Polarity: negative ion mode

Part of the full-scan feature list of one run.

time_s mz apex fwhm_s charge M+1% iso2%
347 118.992 6.1e0 4 - - -
348 736.083 5.6e1 3 - - -
348 162.978 1.0e1 5 - - -
349 577.320 1.3e1 6 - - -
349 746.292 1.0e1 4 - - -
349 159.865 5.1e0 4 - - -
349 520.043 5.1e0 4 - - -
349 172.828 1.4e1 6 - - -
349 117.921 1.0e1 5 - - -
349 199.097 4.1e0 3 - - -
350 521.327 2.3e1 5 - - -
351 145.928 9.1e0 8 - - -
351 758.203 6.9e0 3 - - -
351 127.871 1.4e1 4 - - -
351 103.917 1.3e1 5 - - -
351 132.870 7.1e0 6 - - -
352 195.804 5.1e0 4 - - -
353 115.919 1.5e1 15 - - -
353 546.093 9.2e0 6 - - -
353 520.319 7.1e0 4 - - -
353 125.866 1.2e1 4 - - -
354 118.995 1.0e1 4 - - -
354 134.988 9.1e0 6 - - -
354 102.947 2.7e1 22 - - -
355 623.335 4.1e0 6 - - -
355 160.845 1.0e1 2 - - -
355 429.175 9.1e0 4 - - -
356 127.868 1.3e1 4 - - -
356 573.241 5.1e0 4 - - -
357 519.320 3.5e1 5 - - -
358 642.985 2.2e1 7 - - -
358 532.033 5.3e1 7 - - -
358 591.021 3.4e1 3 - - -
358 985.212 1.6e1 3 - - -
358 100.926 6.1e0 8 - - -
359 495.103 4.2e1 4 - - -
359 1107.079 1.6e1 2 - - -
359 928.200 1.4e1 3 - - -
359 540.012 1.2e1 4 - - -
359 691.079 6.1e0 4 - - -
359 602.971 3.9e1 2 - - -
359 521.026 3.8e1 5 - - -
359 496.088 3.3e1 3 1 30 -
359 152.896 3.3e1 7 - - -
359 449.058 3.2e1 4 - - -
359 474.098 2.9e1 4 - - -
359 259.012 2.9e1 3 - - -
359 1004.137 2.7e1 7 - - -
359 336.044 2.5e1 3 - - -
359 821.308 2.0e1 5 - - -
359 722.939 1.4e1 5 - - -
359 1058.124 1.1e1 3 - - -
359 480.510 9.1e0 4 - - -
360 1022.134 5.2e1 5 - - -
360 1015.143 4.4e1 4 - - -
360 1488.238 4.1e1 5 - - -
360 926.189 3.8e1 7 - - -
360 615.972 3.0e1 5 - - -
360 290.987 2.9e1 4 - - -
360 1013.138 2.8e1 4 - - -
360 614.987 2.2e1 4 - - -
360 1490.266 1.8e1 5 - - -
360 1501.258 1.6e1 4 1 112 -
360 995.168 1.6e1 2 - - -
360 532.025 4.6e1 5 - - -
360 571.032 4.5e1 7 - - -
360 496.095 4.4e1 5 - - -
360 993.172 4.1e1 4 - - -
360 544.090 3.3e1 5 - - -
360 226.876 3.2e1 6 - - -
360 170.833 3.2e1 13 - - -
360 1061.135 1.8e1 3 - - -
360 115.921 1.8e1 9 - - -
360 603.990 1.6e1 4 - - -
360 596.051 7.1e0 4 - - -
361 573.025 4.1e1 6 - - -
361 626.990 2.3e1 5 - - -
361 612.961 1.4e1 3 - - -
361 610.977 1.3e1 4 - - -
361 479.405 9.0e0 4 - - -
361 481.112 4.5e1 7 - - -
361 579.010 2.9e1 7 - - -
361 1023.136 2.6e1 2 - - -
361 538.026 2.2e1 7 - - -
361 530.020 2.1e1 2 - - -
361 1002.099 1.7e1 3 - - -
361 545.037 1.6e1 5 - - -
361 631.977 7.8e0 4 - - -
362 534.031 3.2e1 7 - - -
362 580.025 2.2e1 4 - - -
362 476.889 1.5e1 5 - - -
362 765.352 1.4e1 7 - - -
362 589.016 9.1e0 8 - - -
362 474.087 3.1e1 7 - - -
362 691.959 2.6e1 4 - - -
362 462.109 1.9e1 4 - - -
362 614.966 1.6e1 4 - - -
363 336.039 2.6e1 3 - - -
363 592.027 1.3e1 4 - - -
363 594.028 7.1e0 5 - - -
363 341.100 1.4e1 7 - - -
363 162.844 5.1e0 5 - - -
364 593.017 1.7e1 4 - - -
364 591.020 4.1e1 4 - - -
364 353.104 3.0e1 5 - - -
364 559.317 5.1e0 5 - - -
365 162.984 1.0e1 6 - - -
365 160.845 9.1e0 5 - - -
366 118.991 5.1e0 4 - - -
367 592.176 3.1e1 5 - - -
367 429.173 2.5e1 5 - - -
367 181.120 1.2e1 2 - - -
367 420.043 7.1e0 6 - - -
367 136.900 3.0e0 3 - - -
367 174.826 9.1e0 7 - - -
368 172.835 2.3e1 3 - - -
368 563.341 1.8e1 4 - - -
368 133.018 5.1e0 4 - - -
368 146.936 1.0e1 5 - - -
369 162.839 1.2e1 2 - - -
369 114.937 9.1e0 5 - - -
369 115.917 1.3e1 3 - - -
369 621.331 5.1e0 2 - - -
370 641.103 2.2e1 4 - - -
371 117.930 1.3e1 8 - - -
371 162.981 8.5e0 5 - - -
371 551.167 2.5e1 9 - - -
371 805.257 5.1e0 6 - - -
372 821.323 1.9e1 3 - - -
373 170.834 2.2e1 6 - - -
373 178.973 1.0e1 4 - - -
374 114.935 9.2e0 4 - - -
374 183.017 1.5e1 6 - - -
374 115.923 1.2e1 5 - - -
375 127.870 1.5e1 9 - - -
375 160.845 1.2e1 3 - - -
376 172.825 1.7e1 4 - - -
376 100.933 9.1e0 7 - - -
376 132.871 4.1e0 5 - - -
376 122.899 7.7e0 7 - - -
377 168.843 1.6e1 6 - - -
377 223.063 1.2e1 5 - - -
377 180.861 1.1e1 7 - - -
377 596.117 6.1e0 4 - - -
377 180.899 4.0e0 4 - - -
377 137.007 5.2e1 61 - - -
377 102.947 2.5e1 12 - - -
377 153.870 5.1e0 4 - - -
378 173.870 1.2e1 6 - - -
378 562.290 4.1e0 5 - - -
378 128.926 6.1e0 8 - - -
379 690.074 9.1e0 4 - - -
380 643.091 8.1e0 3 - - -
380 125.907 7.1e0 7 - - -
381 640.101 2.6e1 5 - - -
381 179.109 2.3e1 6 - - -
381 170.836 2.1e1 3 - - -
381 133.012 4.3e0 5 - - -
382 677.123 7.1e0 4 - - -
382 150.908 6.1e0 4 - - -
383 640.110 2.4e1 7 - - -
383 217.861 9.7e0 4 - - -
383 611.150 8.1e0 4 - - -
383 469.164 1.0e1 2 - - -
384 183.010 1.7e1 4 - - -
384 135.117 8.1e0 3 - - -
384 114.935 7.1e0 4 - - -
384 520.320 7.1e0 3 - - -
385 136.866 6.1e0 7 - - -
386 103.919 1.0e1 5 - - -
386 100.933 1.0e1 7 - - -
386 262.849 8.5e0 5 - - -
387 125.873 2.4e1 8 - - -
387 170.832 2.9e1 8 - - -
388 476.104 3.5e1 3 - - -
388 112.987 7.1e0 5 - - -
388 129.878 6.1e0 4 - - -
388 157.857 6.1e0 7 - - -
388 144.916 4.1e0 5 - - -
389 162.839 1.5e1 9 - - -
389 138.871 4.1e0 4 - - -
389 206.973 1.3e1 5 - - -
390 478.118 2.5e1 3 - - -
391 183.013 1.6e1 14 - - -
392 160.848 1.0e1 4 - - -
392 172.832 2.3e1 5 - - -
392 352.850 4.1e0 6 - - -
393 103.916 1.1e1 4 - - -
393 117.928 1.9e1 3 - - -
394 206.977 1.0e1 4 - - -
394 178.980 9.1e0 9 - - -
394 471.187 2.6e1 7 - - -
394 561.335 1.0e1 4 - - -
394 134.869 7.1e0 3 - - -
394 587.263 3.0e0 4 - - -
395 612.076 1.1e1 4 - - -
395 150.913 5.1e0 4 - - -
395 128.929 5.1e0 5 - - -
395 162.982 1.1e1 3 - - -
395 138.870 6.1e0 3 - - -
396 170.836 2.3e1 7 - - -
396 607.361 7.1e0 6 - - -
397 127.874 1.7e1 3 - - -
398 779.287 5.1e0 4 - - -
398 115.920 2.1e1 30 - - -
398 180.865 7.1e0 4 - - -
399 170.832 2.6e1 15 - - -
399 128.874 4.1e0 4 - - -
399 561.320 1.5e1 5 - - -
399 623.195 1.2e1 3 - - -
399 218.863 6.8e0 4 - - -
400 125.874 2.8e1 17 - - -
400 199.806 9.1e0 3 - - -
400 197.854 6.1e0 4 - - -
400 494.092 5.1e0 8 - - -
400 130.887 4.1e0 3 - - -
400 603.340 2.4e1 10 - - -
400 127.870 2.1e1 7 - - -
400 168.835 1.9e1 4 - - -
400 174.871 9.1e0 5 - - -
401 543.318 1.1e1 4 - - -
401 172.831 2.0e1 8 - - -
401 162.837 1.6e1 7 - - -
401 174.829 1.3e1 17 - - -
401 605.344 1.2e1 5 - - -
402 145.934 9.1e0 4 - - -
402 118.926 8.1e0 5 - - -
402 103.922 1.4e1 4 - - -
402 519.326 7.1e0 4 - - -
403 506.112 5.6e1 8 - - -
403 104.919 3.0e0 4 - - -
403 102.948 2.7e1 25 - - -
403 118.993 6.1e0 4 - - -
404 136.873 8.1e0 6 - - -
404 207.843 5.1e0 5 - - -
404 112.986 4.1e0 5 - - -
405 132.868 6.1e0 4 - - -
405 490.122 2.7e1 4 - - -
405 476.108 8.1e0 4 - - -
406 159.867 1.2e1 7 - - -
406 197.808 1.5e1 7 - - -
407 134.988 1.1e1 11 - - -
408 160.841 1.3e1 3 - - -
408 163.853 1.0e1 4 - - -
408 199.805 9.1e0 5 - - -
409 206.975 1.1e1 5 - - -
409 207.833 5.0e0 5 - - -
409 172.830 2.0e1 5 - - -
409 197.805 1.4e1 8 - - -
409 134.896 8.1e0 7 - - -
409 136.866 7.1e0 3 - - -
409 118.932 6.1e0 6 - - -
410 100.935 1.1e1 11 - - -
410 174.876 9.5e0 3 - - -
410 157.863 6.1e0 5 - - -
411 479.246 1.4e1 4 - - -
412 102.950 2.4e1 7 - - -
412 150.912 5.1e0 5 - - -
412 127.869 2.0e1 8 - - -
412 161.864 1.5e1 3 - - -
412 206.971 9.1e0 7 - - -
412 678.151 3.0e0 4 - - -
413 152.903 7.1e0 4 - - -
413 145.929 1.1e1 5 - - -
413 164.849 6.8e0 5 - - -
415 125.871 2.5e1 6 - - -
415 122.889 6.1e0 6 - - -
416 123.903 9.1e0 5 - - -
416 146.933 9.0e0 3 - - -
416 162.982 1.1e1 5 - - -
416 118.995 6.1e0 5 - - -
417 117.929 1.4e1 4 - - -
417 136.913 3.9e0 5 - - -
417 183.014 1.6e1 15 - - -
417 100.930 1.5e1 4 - - -
417 159.868 9.1e0 4 - - -
417 118.987 8.7e0 5 - - -
417 162.898 4.1e0 6 - - -
418 103.919 1.6e1 15 - - -
419 170.833 2.2e1 3 - - -
419 112.982 5.1e0 5 - - -
420 127.868 1.9e1 5 - - -
420 178.870 7.1e0 4 - - -
421 152.893 4.5e0 3 - - -
421 186.884 3.2e0 5 - - -
422 125.908 6.6e0 5 - - -
422 141.870 7.1e0 7 - - -
422 479.263 3.0e0 4 - - -
423 195.813 1.4e1 3 - - -
423 146.936 1.4e1 7 - - -
423 114.931 7.1e0 4 - - -
423 563.337 5.1e0 2 - - -
423 129.934 4.1e0 3 - - -
424 178.977 8.1e0 5 - - -
424 160.842 2.5e1 6 - - -
424 145.928 8.7e0 10 - - -
425 159.869 1.2e1 3 - - -
425 104.929 3.9e0 3 - - -
426 143.863 4.1e0 7 - - -
426 141.868 1.1e1 4 - - -
426 164.840 9.2e0 5 - - -
426 207.842 8.0e0 3 - - -
427 117.930 1.9e1 6 - - -
427 138.867 4.1e0 4 - - -
427 173.873 1.0e1 13 - - -
427 182.864 1.0e1 4 - - -
427 130.888 5.1e0 5 - - -
428 162.839 2.4e1 8 - - -
428 206.969 1.0e1 4 - - -
428 125.874 3.2e1 9 - - -
428 457.778 4.1e0 3 - - -
429 183.012 1.4e1 2 - - -
429 707.307 1.2e1 3 - - -
429 123.898 9.1e0 4 - - -
429 134.986 8.5e0 6 - - -
430 157.864 9.1e0 5 - - -
430 178.976 8.1e0 10 - - -
430 151.887 6.1e0 4 - - -
430 678.140 3.4e0 5 - - -
431 665.331 5.1e0 4 - - -
431 198.871 3.0e0 4 - - -
432 137.008 4.8e1 35 - - -
433 125.928 4.9e0 7 - - -
433 112.983 3.5e0 8 - - -
433 102.950 2.1e1 8 - - -
433 176.826 5.1e0 5 - - -
434 100.931 1.3e1 10 - - -
434 188.842 4.0e0 5 - - -
434 160.843 3.0e1 9 - - -
434 159.869 1.1e1 12 - - -
434 425.099 6.1e0 4 - - -
435 134.997 6.1e0 6 - - -
435 125.877 2.9e1 6 - - -
435 146.932 8.1e0 4 - - -
435 174.878 7.1e0 4 - - -
436 174.829 1.7e1 5 - - -
436 199.802 1.6e1 5 - - -
436 134.986 1.1e1 6 - - -
436 262.853 1.0e1 4 - - -
436 170.834 3.5e1 18 - - -
436 122.894 8.1e0 8 - - -
436 135.902 5.1e0 4 - - -
436 182.951 3.0e0 5 - - -
437 114.933 1.1e1 3 - - -
437 138.876 8.1e0 3 - - -
437 134.892 1.2e1 2 - - -
438 161.861 1.4e1 4 - - -
438 180.860 1.1e1 6 - - -
438 471.237 4.1e0 5 - - -
439 134.870 6.1e0 5 - - -
439 115.920 2.0e1 29 - - -
439 174.881 1.1e1 6 - - -
440 162.839 2.6e1 5 - - -
440 164.841 1.1e1 4 - - -
440 387.785 3.0e0 4 - - -
440 101.937 7.1e0 5 - - -
441 137.897 4.1e0 6 - - -
441 123.897 7.1e0 3 - - -
442 183.017 1.3e1 4 - - -
442 159.866 1.1e1 3 - - -
442 458.148 2.9e1 13 - - -
442 206.819 5.1e0 3 - - -
443 127.868 2.4e1 14 - - -
443 161.864 1.4e1 5 - - -
443 129.862 4.1e0 5 - - -
443 172.831 2.8e1 15 - - -
444 102.946 2.2e1 7 - - -
444 206.975 1.3e1 6 - - -
444 187.870 5.1e0 3 - - -
445 160.842 2.9e1 4 - - -
445 153.865 9.1e0 3 - - -
445 125.873 3.9e1 9 - - -
445 178.987 5.1e0 4 - - -
446 197.806 2.8e1 18 - - -
446 100.931 1.3e1 5 - - -
446 127.872 1.7e1 5 - - -
447 134.893 1.5e1 8 - - -
447 123.902 1.0e1 5 - - -
447 207.831 7.1e0 4 - - -
448 201.796 6.1e0 2 - - -
448 197.810 2.8e1 4 - - -
448 122.896 7.1e0 3 - - -
450 180.854 8.1e0 4 - - -
450 112.983 5.1e0 4 - - -
450 135.899 7.1e0 10 - - -
450 217.844 4.1e0 5 - - -
451 206.971 1.3e1 5 - - -
451 272.791 5.1e0 5 - - -
451 197.806 3.2e1 6 - - -
451 160.840 3.0e1 7 - - -
451 147.874 3.0e0 4 - - -
452 195.808 2.6e1 10 - - -
452 476.091 8.1e0 3 - - -
452 178.979 8.4e0 6 - - -
453 160.845 2.1e1 6 - - -
453 164.839 1.1e1 5 - - -
453 173.876 1.1e1 4 - - -
454 103.917 1.2e1 4 - - -
454 112.987 8.1e0 5 - - -
454 492.092 6.7e0 5 - - -
